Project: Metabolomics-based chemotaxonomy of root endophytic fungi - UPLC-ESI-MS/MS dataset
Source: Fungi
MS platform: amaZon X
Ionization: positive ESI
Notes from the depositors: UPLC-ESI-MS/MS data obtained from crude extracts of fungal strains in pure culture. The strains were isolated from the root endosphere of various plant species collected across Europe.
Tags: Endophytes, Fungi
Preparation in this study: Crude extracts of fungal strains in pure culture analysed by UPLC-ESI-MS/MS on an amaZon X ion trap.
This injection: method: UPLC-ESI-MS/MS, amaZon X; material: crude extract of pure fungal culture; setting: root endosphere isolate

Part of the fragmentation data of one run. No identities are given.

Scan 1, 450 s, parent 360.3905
343.243;17.27
342.265;100.00
341.315;6.43
340.324;20.80
325.324;5.93
324.273;31.88
322.265;3.18
314.293;5.58
299.305;14.17
298.299;62.50
296.250;3.30
286.294;12.30
280.310;10.12
268.275;4.06

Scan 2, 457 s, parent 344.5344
327.276;18.71
326.290;100.00
324.277;3.06
309.267;8.19
308.255;40.70

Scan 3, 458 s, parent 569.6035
556.021;3.37
552.344;5.48
551.357;3.80
511.272;7.01
510.257;34.16
509.276;100.00
353.148;11.93

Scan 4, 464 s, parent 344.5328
327.257;22.68
326.264;100.00
325.297;3.02
309.301;10.69
308.278;35.74
291.181;3.26
272.171;3.88

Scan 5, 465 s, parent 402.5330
386.343;3.41
385.259;25.54
384.272;100.00
383.245;25.37
373.293;25.76
372.274;82.76
367.315;10.75
366.296;53.66
365.259;11.70
359.286;10.51
358.277;27.61
355.299;13.01
354.267;54.20
348.248;6.29
342.297;7.64
340.207;6.97
337.262;9.07
336.270;22.63

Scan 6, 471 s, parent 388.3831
371.296;15.43
370.318;85.99
368.301;5.27
353.297;32.54
352.330;100.00
334.255;3.73
326.295;5.62
314.267;4.29
296.252;5.23

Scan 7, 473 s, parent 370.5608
353.291;26.49
352.288;100.00
351.307;23.57
334.248;8.61
310.338;3.36

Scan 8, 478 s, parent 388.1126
371.266;12.44
370.294;80.37
369.298;12.51
368.278;77.29
353.324;24.44
352.335;100.00
350.266;11.96
326.317;5.39
315.272;8.40
314.246;30.35
296.230;4.49

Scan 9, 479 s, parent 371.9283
355.265;18.98
354.291;89.75
353.328;43.33
352.296;100.00
340.326;5.31
336.319;18.41
334.198;5.29
310.267;25.66
300.220;5.50
292.248;27.64
284.218;24.71
283.214;10.30
282.283;36.57
281.267;12.40
275.216;7.03
256.267;8.38
240.200;14.71
238.206;10.63

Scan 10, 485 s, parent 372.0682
355.271;13.26
354.276;73.29
353.292;35.40
352.318;100.00
337.239;4.04
336.252;18.37
335.249;4.43
334.289;9.47
311.309;4.23
310.286;26.66
293.254;4.76
292.279;14.89
284.243;8.99
283.297;5.91
282.282;31.18
281.235;7.42
240.235;10.96
238.257;7.97

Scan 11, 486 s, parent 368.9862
352.273;28.47
351.289;29.57
350.251;100.00
349.290;3.36
308.298;7.68

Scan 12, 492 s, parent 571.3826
557.999;5.45
557.025;33.45
556.001;100.00
540.966;8.44
539.968;5.13
538.953;10.77
523.951;3.04
513.006;3.03
512.011;8.28
511.038;30.93

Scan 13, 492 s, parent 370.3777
353.293;21.90
352.292;100.00
310.336;11.23

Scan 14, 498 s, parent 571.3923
557.989;6.96
556.967;29.05
555.991;100.00
540.986;9.09
539.992;6.70
538.996;19.56
528.057;3.25
512.013;10.27
511.011;28.27
496.991;3.05

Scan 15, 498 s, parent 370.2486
353.281;15.12
352.303;66.80
351.300;26.64
350.301;100.00
332.287;3.71
310.308;8.88
308.269;5.49

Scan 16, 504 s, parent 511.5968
495.269;18.41
494.279;100.00
493.359;40.92
492.384;20.85
477.279;17.44
476.374;44.82
475.354;26.07
474.414;6.19
467.180;4.79
458.317;5.74
457.310;11.30
450.354;4.30
448.414;4.26
438.317;7.81
344.285;13.55
326.319;7.14
215.136;7.29
214.119;20.29

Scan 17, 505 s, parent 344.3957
327.273;18.88
326.268;100.00
324.346;3.53
309.271;17.18
308.254;48.34
291.250;7.42
273.279;3.08

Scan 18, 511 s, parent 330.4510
313.297;24.34
312.281;100.00
295.363;8.81
294.300;29.08

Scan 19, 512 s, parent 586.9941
559.027;4.50
555.965;22.64
554.997;73.49
528.000;15.69
527.009;54.05
522.904;3.54
332.023;12.92
331.005;100.00
314.044;4.37
303.987;4.00
303.011;25.76

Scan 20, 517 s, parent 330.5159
313.293;22.66
312.284;100.00
311.336;5.08
310.376;3.23
295.296;5.58
294.317;27.44

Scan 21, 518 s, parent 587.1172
571.007;4.20
555.947;29.93
554.964;94.24
542.276;3.44
530.970;3.18
527.989;21.70
526.957;55.86
522.932;6.49
437.189;3.04
332.012;21.72
330.993;100.00
313.951;3.07
303.010;24.58
270.012;6.12

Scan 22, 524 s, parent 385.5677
368.257;35.62
367.211;100.00
355.205;7.59
350.302;13.21
349.201;20.92
337.251;6.85
309.203;7.86
295.148;8.71
273.199;8.80
271.144;12.70
255.119;13.06
253.134;12.92
241.110;13.94
239.098;11.25
235.066;8.97
229.232;6.27
223.118;6.91
211.145;6.94

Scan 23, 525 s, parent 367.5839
350.171;37.30
349.148;100.00
331.177;34.25
321.154;19.21
309.221;27.20
295.139;19.86
293.080;18.48
291.182;22.45
265.169;23.16
259.129;20.45
255.166;19.47
253.111;44.04
241.118;44.41
239.144;25.46
237.111;24.91
225.098;25.34
223.126;42.09
201.034;21.89

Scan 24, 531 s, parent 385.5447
368.267;40.33
367.209;100.00
366.269;29.81
355.194;5.35
350.279;19.69
349.191;19.86
339.310;5.81
327.235;6.18
309.178;8.28
291.134;4.67
273.157;9.61
271.132;7.60
259.149;6.81
257.073;4.74
255.153;9.99
253.122;10.63
241.088;12.04
201.088;4.76

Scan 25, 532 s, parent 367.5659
350.257;81.54
349.256;100.00
348.246;37.57
331.196;18.77
324.276;18.66
321.268;16.47
311.197;20.18
309.204;17.68
295.176;16.64
293.223;31.88
253.123;23.39
249.138;28.47
241.110;51.86
239.112;16.81
235.143;32.06
225.074;15.54
223.201;22.88
211.090;18.84

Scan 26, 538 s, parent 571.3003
557.963;6.49
557.003;30.49
555.978;100.00
555.016;8.37
542.008;3.16
541.019;13.94
540.020;9.31
539.006;17.68
513.038;3.36
512.010;10.13
511.026;27.71
497.011;3.01

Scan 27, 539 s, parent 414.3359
397.286;22.06
396.280;100.00
395.295;24.35
379.302;3.38
378.312;19.56
377.373;3.37
353.282;14.66
352.291;68.90
334.353;5.82
326.271;10.90
325.266;12.15
324.260;28.91
323.266;4.56
295.016;3.58
282.299;4.46
119.102;5.96

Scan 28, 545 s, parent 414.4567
398.297;6.94
397.327;24.45
396.293;100.00
395.296;16.09
379.338;7.06
378.369;13.94
377.374;5.44
354.345;3.78
353.286;22.56
352.292;60.89
341.299;4.26
326.236;9.36
325.241;4.99
324.277;16.27
323.198;3.74
310.233;6.17
295.013;5.36
119.071;17.33

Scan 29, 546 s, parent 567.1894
551.262;17.38
550.234;62.94
549.358;18.15
548.392;14.43
535.346;4.39
534.325;8.87
532.331;3.75
530.340;9.19
516.276;5.50
437.288;5.09
421.283;10.78
336.226;6.24
319.267;23.85
318.231;100.00
290.199;3.12
232.097;20.65
215.075;5.88
214.099;22.79

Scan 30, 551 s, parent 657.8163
641.291;35.47
640.266;100.00
639.316;61.91
638.533;13.83
622.245;19.18
531.239;20.95
529.237;12.77
512.300;25.20
511.308;49.68
451.152;23.93
426.236;21.47
408.212;13.43
398.282;21.55
357.257;20.95
301.183;10.95
283.011;21.55
232.077;32.25
214.083;15.43

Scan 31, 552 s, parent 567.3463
551.174;20.97
550.294;66.26
549.275;17.05
548.384;16.69
535.348;6.14
534.293;15.49
530.334;6.13
526.152;3.64
516.319;5.57
466.206;11.01
422.378;3.97
421.289;10.03
354.164;6.15
319.226;14.62
318.214;100.00
232.080;17.53
215.070;6.25
214.062;17.31

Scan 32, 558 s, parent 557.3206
541.056;6.26
540.015;33.18
539.009;100.00
527.037;10.16
526.016;36.23
525.021;34.84
513.034;9.58
511.038;3.37

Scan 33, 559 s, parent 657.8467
641.266;17.03
640.343;100.00
639.368;69.53
638.579;33.59
638.372;60.99
629.399;19.65
626.909;25.71
625.904;59.42
624.806;16.11
622.334;15.89
612.309;13.21
511.292;31.10
444.296;22.60
427.278;14.47
426.247;21.23
346.273;39.48
283.206;14.42
214.109;15.33

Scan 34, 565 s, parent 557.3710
541.044;8.12
540.039;33.25
539.029;100.00
527.030;9.56
526.044;34.28
525.033;36.50
513.056;6.36
286.994;17.46
273.021;10.70

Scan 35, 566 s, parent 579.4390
562.486;4.30
561.053;7.76
560.440;3.53
549.978;12.68
548.985;54.83
547.984;100.00
547.024;4.97
531.982;6.87
531.003;14.53
480.266;15.30
354.147;10.09

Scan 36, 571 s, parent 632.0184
615.364;25.46
614.371;91.41
613.326;36.01
612.406;100.00
597.408;36.16
596.374;83.06
571.407;3.49
570.359;9.26
559.305;13.75
558.335;41.46
346.344;4.80
285.006;6.06

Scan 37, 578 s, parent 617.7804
602.244;30.86
601.214;73.39
600.330;100.00
599.283;44.68
581.370;9.64
529.228;9.61
489.237;9.77
471.266;19.19
388.179;8.60
386.200;23.90
377.163;12.52
360.239;7.80
358.288;15.41
335.229;17.46
317.160;25.95
261.212;56.20
232.059;41.65
214.077;13.71

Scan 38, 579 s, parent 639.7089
624.247;47.39
623.267;38.48
622.250;100.00
621.268;54.54
596.231;92.58
595.279;44.73
594.292;79.30
513.292;59.42
512.249;23.36
511.255;86.38
495.258;36.96
494.276;32.54
493.295;57.03
492.322;30.81
407.175;15.06
405.137;17.31
350.156;16.00
349.035;12.45

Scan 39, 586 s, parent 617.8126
601.293;57.91
600.276;100.00
599.299;34.11
598.318;22.79
582.279;9.66
572.260;25.95
489.334;9.01
471.351;14.25
453.283;9.84
451.142;10.18
386.222;17.15
360.198;10.01
335.234;29.54
317.256;24.28
261.211;44.29
232.091;31.40
214.028;13.34
201.002;9.60

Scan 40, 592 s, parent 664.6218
648.217;8.64
647.279;34.57
646.288;100.00
620.301;3.89
607.258;6.87
606.259;16.53
553.200;11.98
551.249;8.31

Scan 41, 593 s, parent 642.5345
626.361;5.70
625.279;28.08
624.270;100.00
623.503;60.89
622.505;68.80
608.499;9.57
599.335;11.19
598.276;13.84
584.241;7.53
571.387;5.86
570.234;15.01
543.242;7.17
542.271;14.58
529.221;7.95
500.227;5.40
399.201;9.59
214.144;7.99
196.053;6.50

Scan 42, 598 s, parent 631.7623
616.334;10.28
615.303;24.62
614.296;100.00
613.419;11.77
613.246;20.80
596.271;9.52
486.260;8.40
485.329;14.37
400.230;26.49
377.112;9.95
374.261;6.88
372.248;7.31
349.259;8.67
331.245;7.73
283.103;18.59
275.202;32.96
232.112;37.13
214.029;9.94

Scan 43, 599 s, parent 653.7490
638.293;28.54
637.208;23.13
636.304;100.00
635.379;11.53
610.307;43.70
609.319;28.56
608.387;79.30
566.306;8.46
527.260;33.76
526.267;17.20
525.295;79.88
511.207;16.37
509.275;15.31
508.437;20.75
507.318;55.03
506.319;13.82
423.308;7.92
405.161;12.45

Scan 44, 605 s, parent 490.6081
474.254;4.03
473.260;34.57
472.269;100.00
456.302;8.14
455.297;28.83
454.302;82.32
437.301;5.87
436.297;19.60
292.077;4.79
256.091;4.67

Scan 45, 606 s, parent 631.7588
615.245;40.01
614.321;100.00
613.280;41.55
612.387;26.17
596.294;16.24
585.228;10.77
502.204;10.12
485.281;22.24
467.292;15.21
451.244;15.49
400.284;12.43
349.180;13.64
331.230;20.65
275.211;44.09
247.045;12.93
232.039;37.30
215.164;11.88
214.136;22.20

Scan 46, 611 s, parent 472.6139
456.253;3.52
455.272;30.27
454.272;100.00
316.126;13.89

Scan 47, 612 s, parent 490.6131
474.242;4.10
473.295;32.30
472.273;100.00
455.305;27.83
454.257;84.52
437.271;5.51
436.368;8.07
376.255;3.43
292.085;5.29
256.084;4.58

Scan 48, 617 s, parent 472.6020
456.314;3.93
455.245;28.32
454.279;100.00
316.099;12.54
274.084;3.58

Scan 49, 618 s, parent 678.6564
662.377;6.99
661.319;40.45
660.322;100.00
659.403;14.28
634.299;6.76
621.239;21.41
620.288;78.56
606.268;4.16
567.201;10.93
565.252;18.43
553.215;4.64
551.273;6.38
507.294;4.75
352.201;3.35
336.147;3.94

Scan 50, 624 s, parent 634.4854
606.304;17.30
562.245;28.71
536.245;21.15
535.234;79.74
522.327;9.06
521.243;40.94
516.233;15.38
463.190;36.55
450.202;21.78
449.197;100.00
436.213;11.00
435.208;59.91
421.226;31.81
349.149;24.66
336.149;22.08
323.190;9.06
322.135;45.75
250.033;10.08

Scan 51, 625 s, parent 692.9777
675.382;20.75
674.314;37.79
581.304;27.17
580.260;19.65
579.238;100.00
567.277;18.43
566.246;13.65
565.234;42.65
561.285;15.84
479.235;16.75
463.264;14.76
370.179;12.89
366.151;14.86
353.172;14.44
352.162;47.02
350.138;16.02
336.171;28.44
218.109;14.89

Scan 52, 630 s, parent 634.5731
550.198;13.33
549.233;58.11
522.247;21.41
521.248;100.00
467.186;4.13
450.238;3.09
449.201;20.69
422.251;10.81
421.179;33.52
354.174;5.58
338.184;3.59
337.148;13.81
336.127;68.16
326.111;6.10
309.056;5.99
308.107;40.58
236.087;5.30
218.074;10.36

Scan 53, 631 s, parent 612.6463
594.187;3.51
585.202;5.00
584.263;19.06
583.965;6.31
501.258;4.35
500.240;11.46
499.244;40.38
445.182;4.65
444.890;5.85
427.303;6.07
417.161;3.93
400.246;5.58
399.200;26.64
215.104;6.51
214.072;49.15
197.118;17.70
196.092;100.00
186.092;11.63

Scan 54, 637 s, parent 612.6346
585.297;3.75
584.307;21.53
500.189;8.64
499.241;38.99
445.180;7.84
427.253;6.81
417.041;3.02
399.149;18.05
371.126;3.70
314.189;3.03
286.120;5.01
215.111;4.67
214.100;47.58
197.092;10.94
196.110;100.00
186.105;22.12

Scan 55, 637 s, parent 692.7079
676.259;3.20
675.305;15.23
674.304;45.09
636.268;7.17
635.278;34.25
634.297;100.00
606.302;3.69
579.266;7.95
565.301;4.46
521.214;4.13
507.197;3.02

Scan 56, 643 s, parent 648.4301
576.207;10.87
550.212;12.19
549.228;51.56
536.285;21.83
535.249;95.12
477.237;5.37
463.208;24.46
450.278;5.97
449.244;30.88
436.224;8.33
435.224;41.11
363.213;6.62
354.185;9.90
337.143;17.32
336.165;100.00
323.138;7.24
322.194;41.82
218.125;12.40

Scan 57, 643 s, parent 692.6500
675.331;17.61
674.328;35.45
673.391;3.11
636.315;6.51
635.292;29.61
634.260;100.00
621.249;6.24
620.241;13.72
612.301;5.46
606.348;4.42
579.290;7.39
567.343;3.59
565.286;6.33
507.255;3.47

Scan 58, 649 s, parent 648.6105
550.143;11.25
549.247;53.61
536.240;30.49
535.228;100.00
464.183;18.36
463.222;92.19
453.182;9.14
449.193;17.57
436.267;20.79
435.227;74.07
363.115;9.00
354.123;10.94
337.107;8.78
336.153;58.40
323.187;6.45
322.164;37.60
250.060;13.64
218.055;13.93

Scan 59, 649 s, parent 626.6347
598.244;43.73
514.163;14.04
513.266;47.27
485.163;10.53
431.176;7.68
414.171;9.88
413.191;45.17
385.204;17.37
384.928;8.03
314.184;8.47
232.047;6.51
215.183;6.38
214.084;82.81
210.173;9.09
200.033;6.99
197.111;15.14
196.085;100.00
186.057;12.35

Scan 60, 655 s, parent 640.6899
613.302;4.02
612.305;15.31
528.286;13.13
527.255;34.35
428.260;6.59
427.210;21.15
314.173;3.38
215.111;6.78
214.111;37.77
197.095;11.58
196.086;100.00
186.104;5.91
